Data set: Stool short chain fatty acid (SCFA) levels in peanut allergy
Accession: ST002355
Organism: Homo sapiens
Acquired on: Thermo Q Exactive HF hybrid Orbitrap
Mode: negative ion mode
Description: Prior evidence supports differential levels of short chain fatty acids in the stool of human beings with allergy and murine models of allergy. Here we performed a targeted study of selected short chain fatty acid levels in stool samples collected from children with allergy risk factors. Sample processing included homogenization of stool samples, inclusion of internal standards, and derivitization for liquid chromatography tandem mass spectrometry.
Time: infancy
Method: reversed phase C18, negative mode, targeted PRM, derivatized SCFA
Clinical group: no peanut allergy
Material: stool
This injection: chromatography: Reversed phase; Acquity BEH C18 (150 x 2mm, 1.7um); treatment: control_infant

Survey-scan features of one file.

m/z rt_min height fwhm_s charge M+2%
280.058 7.71 8.0e3 2 - -
458.863 7.71 7.3e3 47 - -
160.841 7.71 5.2e3 6 - -
215.010 7.72 1.9e4 2 - -
366.888 7.72 5.4e3 13 - -
385.065 7.72 1.1e4 3 - -
339.912 7.73 8.0e3 11 - -
435.895 7.73 5.0e3 2 - -
171.102 7.73 1.6e4 30 - -
223.028 7.73 7.4e3 3 - -
256.050 7.74 6.8e3 2 - -
266.079 7.74 1.9e4 4 - -
287.045 7.74 1.3e4 3 - -
241.039 7.74 8.5e3 3 - -
189.113 7.74 9.8e3 23 - -
444.892 7.74 5.4e3 19 - -
283.069 7.75 1.0e4 4 - -
259.028 7.75 5.1e3 2 - -
182.988 7.75 1.8e4 53 - -
308.908 7.76 5.4e3 8 - -
290.950 7.76 5.3e3 15 - -
228.994 7.76 1.7e4 58 - -
199.939 7.76 5.0e3 7 - -
199.899 7.77 9.0e3 4 - -
276.980 7.77 5.1e3 3 - -
343.894 7.77 5.1e3 9 - -
169.050 7.77 5.1e3 4 - -
193.050 7.78 1.4e4 3 - -
182.921 7.78 1.2e4 16 - -
438.875 7.78 7.5e3 63 - -
158.014 7.78 5.1e3 3 - -
174.996 7.78 2.1e4 6 - -
235.991 7.78 1.1e4 9 - -
181.016 7.78 1.0e4 8 - -
334.881 7.78 5.9e3 49 - -
243.011 7.78 5.6e3 8 - -
207.984 7.78 5.2e3 9 - -
402.899 7.78 5.2e3 24 - -
416.848 7.79 5.1e3 18 - -
479.179 7.79 1.1e4 2 - -
